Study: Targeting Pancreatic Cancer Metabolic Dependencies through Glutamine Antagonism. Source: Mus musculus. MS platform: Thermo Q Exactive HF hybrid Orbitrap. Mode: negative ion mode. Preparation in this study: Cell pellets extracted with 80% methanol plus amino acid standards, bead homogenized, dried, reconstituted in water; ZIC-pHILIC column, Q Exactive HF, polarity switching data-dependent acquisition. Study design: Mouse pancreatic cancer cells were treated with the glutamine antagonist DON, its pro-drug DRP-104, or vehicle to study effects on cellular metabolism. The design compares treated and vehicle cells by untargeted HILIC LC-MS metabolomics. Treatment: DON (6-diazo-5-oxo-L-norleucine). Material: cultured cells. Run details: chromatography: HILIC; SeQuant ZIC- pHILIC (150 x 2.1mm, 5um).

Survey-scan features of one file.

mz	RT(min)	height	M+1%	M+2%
96.986	13.30	1.7e5	-	-
416.964	13.30	1.3e5	-	-
454.980	13.30	1.3e5	-	-
252.923	13.30	9.2e4	-	-
312.890	13.30	7.6e4	-	-
519.050	13.30	6.8e4	-	-
489.040	13.30	6.6e4	-	-
77.998	13.30	6.5e4	-	-
378.980	13.30	4.5e4	-	-
472.991	13.30	4.2e4	-	-
386.954	13.30	3.7e4	-	-
550.994	13.30	2.9e4	-	-
294.880	13.30	2.7e4	-	-
326.988	13.32	1.0e5	-	-
374.846	13.32	6.9e4	-	-
339.199	13.32	6.8e4	-	-
380.944	13.32	6.6e4	-	-
429.019	13.32	6.4e4	-	-
552.957	13.32	5.1e4	-	-
78.009	13.32	4.8e4	-	-
431.034	13.32	4.2e4	-	-
254.986	13.32	3.2e4	-	-
158.924	13.35	1.1e5	-	-
121.889	13.35	7.7e4	-	-
78.945	13.35	6.7e4	-	-
95.975	13.35	3.1e4	-	-
394.845	13.37	1.6e5	11	-
258.948	13.37	6.1e4	-	-
121.913	13.37	5.5e4	-	-
176.977	13.39	1.5e5	-	-
96.951	13.39	1.2e5	-	-
478.921	13.39	4.8e4	-	-
316.868	13.39	4.6e4	-	-
376.835	13.39	4.5e4	-	-
78.010	13.39	4.2e4	-	-
476.956	13.39	3.1e4	-	-
77.987	13.39	3.0e4	-	-
412.881	13.42	1.2e5	-	-
325.183	13.42	1.1e5	-	-
96.984	13.42	9.0e4	-	-
78.021	13.42	7.8e4	-	-
77.998	13.42	7.7e4	-	-
237.901	13.42	5.2e4	-	-
78.031	13.42	3.3e4	-	-
297.152	13.42	3.1e4	-	-
121.889	13.44	1.2e5	-	-
436.826	13.44	8.4e4	-	-
121.866	13.44	8.1e4	-	-
121.910	13.44	7.8e4	-	-
272.946	13.44	5.6e4	-	-
335.878	13.44	5.3e4	-	-
390.899	13.44	5.2e4	-	-
78.009	13.44	5.0e4	-	-
254.936	13.44	4.5e4	-	-
336.876	13.44	3.8e4	-	-
327.061	13.44	3.3e4	-	-
610.797	13.44	2.9e4	-	-
311.168	13.46	7.9e4	-	-
135.018	13.46	7.5e4	-	-
178.939	13.46	6.3e4	-	-
115.024	13.46	5.8e4	-	-
296.894	13.46	3.9e4	-	-
199.000	13.46	3.5e4	-	-
163.024	13.46	3.3e4	-	-
409.144	13.46	3.1e4	-	-
121.935	13.46	2.9e4	-	-
114.980	13.48	7.5e4	-	-
77.999	13.48	7.4e4	-	-
474.811	13.48	6.9e4	-	-
437.175	13.48	3.5e4	-	-
256.909	13.48	3.3e4	-	-
320.066	13.48	2.8e4	-	-
116.006	13.50	7.5e4	-	-
78.010	13.50	7.2e4	-	-
454.837	13.50	5.9e4	-	-
534.803	13.50	5.1e4	-	-
72.992	13.50	4.5e4	-	-
398.954	13.50	3.6e4	-	-
91.037	13.50	2.9e4	-	-
398.885	13.50	2.7e4	-	-
161.045	13.52	1.4e5	-	-
238.976	13.52	1.3e5	-	-
121.891	13.52	1.2e5	-	-
121.868	13.52	9.9e4	-	-
78.022	13.52	9.3e4	-	-
387.009	13.52	9.2e4	-	-
96.951	13.52	9.2e4	-	-
77.999	13.52	8.4e4	-	-
121.914	13.52	7.9e4	-	-
94.996	13.52	7.2e4	-	-
487.559	13.52	6.1e4	-	-
169.030	13.52	5.9e4	-	-
126.904	13.52	5.0e4	-	-
259.099	13.52	4.4e4	-	-
423.160	13.52	4.3e4	-	-
78.033	13.52	4.1e4	-	-
364.984	13.52	3.2e4	-	-
254.988	13.52	2.9e4	-	-
176.893	13.54	1.8e5	-	-
194.897	13.54	1.3e5	-	-
321.062	13.54	1.1e5	-	-
277.032	13.54	8.9e4	-	-
121.912	13.54	8.8e4	-	-
87.007	13.54	7.6e4	-	-
168.951	13.54	6.9e4	-	-
275.021	13.54	5.4e4	-	-
459.030	13.54	3.6e4	-	-
121.847	13.54	3.5e4	-	-
238.899	13.54	3.1e4	-	-
121.915	13.56	9.2e4	-	-
121.870	13.56	8.4e4	-	-
78.022	13.56	7.0e4	-	-
78.011	13.56	6.4e4	-	-
166.974	13.56	4.3e4	-	-
135.943	13.56	4.2e4	-	-
150.979	13.56	4.1e4	-	-
201.037	13.56	3.1e4	-	-
241.058	13.56	3.1e4	-	-
133.988	13.56	3.0e4	-	-
179.098	13.58	7.5e4	-	-
121.892	13.58	7.0e4	-	-
316.953	13.58	6.4e4	-	-
115.024	13.58	5.4e4	-	-
135.944	13.58	5.3e4	-	-
299.014	13.58	5.1e4	-	-
266.087	13.58	4.0e4	-	-
114.055	13.58	3.6e4	-	-
532.839	13.58	2.9e4	-	-
181.059	13.58	2.9e4	-	-
156.935	13.58	2.8e4	-	-
338.988	13.61	1.1e5	-	-
121.868	13.61	7.3e4	-	-
356.860	13.61	6.9e4	-	-
77.997	13.61	6.7e4	-	-
255.912	13.61	6.1e4	-	-
150.979	13.61	5.8e4	-	-
196.894	13.61	5.1e4	-	-
434.863	13.61	5.0e4	-	-
236.987	13.61	2.7e4	-	-
308.056	13.63	9.4e4	-	-
194.994	13.63	9.1e4	-	-
326.933	13.63	7.4e4	-	-
169.029	13.63	6.5e4	-	-
308.923	13.63	6.4e4	-	-
165.019	13.63	6.0e4	-	-
166.974	13.63	4.5e4	-	-
537.041	13.63	4.2e4	-	-
228.956	13.63	4.0e4	-	-
78.033	13.63	3.9e4	-	-
254.985	13.63	2.9e4	-	-
236.968	13.63	2.7e4	-	-
121.845	13.63	2.7e4	-	-
121.910	13.65	7.6e4	-	-
78.019	13.65	5.6e4	-	-
77.997	13.65	5.3e4	-	-
487.551	13.65	4.8e4	-	-
111.018	13.65	2.7e4	-	-
84.008	13.68	3.5e4	-	-
77.987	13.68	2.9e4	-	-
77.998	13.70	6.6e4	-	-
246.967	13.70	6.1e4	-	-
203.066	13.70	5.3e4	-	-
91.005	13.70	4.6e4	-	-
221.059	13.70	2.9e4	-	-
121.889	13.72	8.8e4	-	-
94.962	13.72	7.8e4	-	-
78.021	13.72	6.4e4	-	-
77.998	13.72	6.0e4	-	-
78.032	13.72	3.2e4	-	-
121.935	13.72	2.8e4	-	-
165.018	13.74	1.1e5	-	-
685.004	13.74	7.5e4	23	-
78.021	13.74	6.2e4	-	-
132.866	13.74	5.3e4	-	-
118.050	13.74	3.3e4	-	-
587.027	13.76	6.4e4	19	-
132.986	13.76	6.3e4	-	-
282.521	13.76	5.2e4	39	-
121.868	13.76	5.2e4	-	-
78.010	13.76	4.9e4	-	-
663.022	13.76	3.4e4	-	-
453.019	13.76	3.3e4	-	-
172.957	13.76	2.7e4	-	-
323.027	13.78	6.2e4	-	-
78.021	13.78	4.7e4	-	-
121.866	13.78	3.3e4	-	-
561.884	13.78	2.6e4	-	-
643.023	13.80	4.6e4	18	-
565.812	13.80	3.9e4	-	-
704.978	13.80	3.5e4	-	-
233.154	13.80	2.6e4	-	-
78.032	13.80	2.6e4	-	-
157.122	13.82	3.9e4	-	-
111.019	13.82	3.7e4	-	-
686.967	13.84	3.2e4	24	-
121.915	13.86	6.2e4	-	-
78.023	13.86	5.2e4	-	-
121.894	13.86	4.8e4	-	-
487.569	13.86	3.9e4	-	-
93.018	13.86	3.5e4	-	-
78.000	13.86	2.7e4	-	-
78.971	13.88	1.5e5	-	-
80.964	13.88	1.3e5	-	-
94.996	13.88	8.1e4	-	-
116.933	13.88	6.9e4	-	-
121.871	13.88	4.9e4	-	-
78.011	13.88	4.5e4	-	-
661.071	13.88	2.8e4	-	-
125.899	13.91	1.8e5	-	-
121.913	13.91	5.7e4	-	-
78.021	13.93	5.5e4	-	-
127.896	13.93	5.4e4	-	-
402.845	13.93	5.1e4	-	-
78.010	13.93	4.1e4	-	-
189.051	13.95	1.2e5	-	-
121.891	13.95	6.3e4	-	-
91.005	13.95	3.8e4	-	-
176.893	13.95	3.3e4	-	-
133.041	13.95	3.2e4	-	-
78.022	13.97	5.4e4	-	-
265.147	13.99	7.8e4	-	-
121.891	13.99	6.9e4	-	-
78.022	13.99	5.7e4	-	-
121.868	13.99	5.7e4	-	-
500.970	13.99	4.5e4	-	-
180.521	13.99	3.0e4	-	-
319.043	14.01	6.3e4	-	-
490.986	14.01	6.1e4	-	-
542.926	14.01	5.3e4	-	-
512.967	14.01	5.2e4	-	-
77.999	14.01	5.2e4	-	-
157.122	14.01	3.2e4	-	-
532.942	14.03	1.5e5	13	15
313.043	14.03	7.7e4	-	-
480.970	14.03	7.0e4	-	-
121.893	14.03	6.0e4	-	-
77.999	14.03	4.6e4	-	-
121.915	14.03	4.6e4	-	-
223.797	14.03	4.0e4	-	-
460.026	14.03	3.6e4	-	-
78.012	14.03	3.2e4	-	-
393.153	14.06	1.8e5	8	-
392.872	14.06	1.5e5	-	-
158.924	14.06	7.0e4	-	-
403.144	14.06	5.5e4	-	-
121.913	14.06	5.2e4	-	-
80.964	14.08	1.1e5	-	-
414.991	14.08	3.6e4	-	-
181.013	14.08	2.6e4	-	-
452.976	14.10	6.0e4	-	-
369.976	14.12	3.8e4	-	-
393.147	14.14	1.2e5	-	-
349.053	14.14	3.8e4	-	-
653.038	14.14	3.7e4	-	-
317.098	14.14	3.5e4	-	-
373.983	14.14	2.7e4	-	-
96.985	14.16	1.3e5	-	-
94.996	14.16	5.5e4	-	-
121.868	14.16	5.1e4	-	-
199.000	14.16	4.3e4	-	-
114.055	14.16	2.8e4	-	-
501.039	14.16	2.7e4	-	-
487.552	14.16	2.6e4	-	-
476.957	14.19	4.6e4	-	-
78.021	14.19	3.4e4	-	-
478.920	14.19	3.3e4	-	-
519.051	14.21	1.6e5	17	-
378.980	14.21	9.0e4	-	-
78.970	14.21	8.2e4	-	-
398.954	14.21	6.8e4	-	-
300.978	14.21	4.7e4	-	-
476.931	14.21	3.6e4	-	-
121.909	14.21	3.0e4	-	-
498.939	14.21	2.9e4	-	-
380.944	14.23	6.1e4	-	-
338.988	14.23	4.7e4	-	-
96.951	14.25	1.6e5	-	-
336.999	14.25	8.6e4	-	-
414.976	14.25	2.9e4	-	-
259.098	14.27	7.3e4	-	-
445.014	14.27	5.5e4	-	-
77.999	14.27	4.1e4	-	-
392.873	14.30	6.2e4	-	-
258.949	14.30	5.2e4	-	-
78.022	14.30	4.1e4	-	-
342.928	14.30	3.7e4	-	-
91.006	14.30	3.5e4	-	-
78.010	14.30	3.1e4	-	-
203.976	14.32	1.0e5	-	-
121.869	14.32	4.3e4	-	-
168.990	14.32	2.8e4	-	-
487.566	14.32	2.6e4	-	-
426.012	14.34	1.3e5	14	-
78.971	14.34	1.1e5	-	-
94.996	14.34	7.7e4	-	-
244.951	14.34	5.9e4	-	-
368.058	14.34	5.7e4	-	-
121.891	14.34	4.9e4	-	-
91.037	14.34	4.1e4	-	-
176.977	14.34	3.8e4	-	-
324.918	14.34	3.7e4	-	-
77.999	14.34	3.4e4	-	-
96.986	14.36	1.5e5	-	-
185.031	14.36	4.3e4	-	-
82.953	14.36	4.2e4	-	-
315.879	14.36	4.0e4	-	-
174.905	14.36	2.9e4	-	-
156.935	14.36	2.6e4	-	-
176.894	14.36	2.6e4	-	-
372.065	14.36	2.6e4	-	-
374.845	14.38	1.0e5	-	-
174.937	14.38	5.3e4	-	-
78.022	14.38	2.8e4	-	-
316.876	14.38	2.8e4	-	-
175.945	14.43	3.9e4	-	-
78.023	14.43	3.2e4	-	-
254.987	14.43	3.0e4	-	-
96.951	14.45	1.6e5	-	-
78.945	14.45	1.0e5	-	-
184.940	14.45	4.3e4	-	-
121.892	14.45	4.2e4	-	-
392.856	14.45	2.9e4	-	-
154.974	14.45	2.8e4	-	-
505.987	14.47	8.2e4	14	-
174.904	14.47	4.7e4	-	-
285.072	14.47	3.8e4	-	-
326.980	14.47	3.5e4	-	-
196.928	14.47	2.9e4	-	-
198.917	14.49	1.7e5	-	-
78.970	14.49	1.0e5	-	-
303.083	14.49	7.2e4	-	-
330.901	14.49	6.3e4	19	12
235.912	14.49	5.8e4	-	-
174.987	14.49	4.8e4	-	-
121.893	14.49	3.3e4	-	-
158.925	14.49	3.2e4	-	-
78.000	14.49	2.9e4	-	-
372.857	14.51	3.4e4	-	-
78.022	14.51	3.4e4	-	-
154.947	14.51	3.2e4	-	-
336.886	14.54	6.6e4	-	-
276.894	14.54	6.3e4	-	-
121.913	14.54	4.0e4	-	-
332.020	14.54	3.7e4	-	-
236.909	14.54	3.6e4	-	-
396.853	14.54	3.3e4	-	-
176.942	14.54	2.8e4	-	-
282.961	14.54	2.7e4	-	-
294.880	14.56	9.2e4	-	-
185.030	14.56	5.8e4	-	-
175.946	14.56	4.0e4	-	-
121.869	14.56	3.6e4	-	-
313.890	14.56	3.4e4	-	-
96.976	14.56	3.1e4	-	-
370.977	14.56	2.7e4	-	-
306.907	14.58	8.0e4	-	-
78.971	14.58	6.9e4	-	-
390.867	14.58	3.3e4	-	-
229.046	14.58	2.8e4	-	-
78.010	14.58	2.7e4	-	-
338.065	14.60	1.2e5	9	-
94.963	14.60	7.1e4	-	-
196.928	14.60	3.7e4	-	-
121.868	14.60	3.7e4	-	-
77.998	14.60	3.0e4	-	-
121.911	14.60	3.0e4	-	-
224.915	14.60	2.6e4	-	-
149.008	14.63	4.6e4	-	-
78.021	14.63	3.2e4	-	-
220.899	14.63	3.0e4	-	-
402.009	14.63	2.8e4	-	-
146.045	14.65	1.2e5	-	-
184.939	14.65	5.5e4	-	-
118.950	14.65	4.9e4	-	-
118.997	14.65	4.1e4	-	-
340.939	14.65	3.8e4	-	-
366.936	14.65	3.1e4	-	-
190.035	14.65	2.8e4	-	-
172.957	14.67	1.3e5	-	-
158.943	14.67	3.7e4	-	-
288.959	14.67	3.6e4	-	-
475.059	14.67	2.8e4	-	-
94.997	14.69	6.4e4	-	-
132.867	14.71	9.6e4	-	-
154.946	14.74	3.6e4	-	-
132.029	14.74	3.5e4	-	-
126.904	14.76	9.9e4	-	-
94.996	14.76	7.4e4	-	-
134.864	14.76	5.3e4	-	-
218.012	14.76	2.7e4	-	-
78.021	14.78	2.8e4	-	-
121.890	14.80	3.3e4	-	-
78.022	14.80	2.8e4	-	-
165.018	14.82	8.9e4	-	-
94.992	14.82	3.6e4	-	-
611.413	14.82	3.5e4	-	-
305.570	14.84	1.7e5	-	-
633.125	14.84	1.0e5	28	-
96.986	14.84	7.2e4	-	-
572.145	14.84	5.9e4	25	-
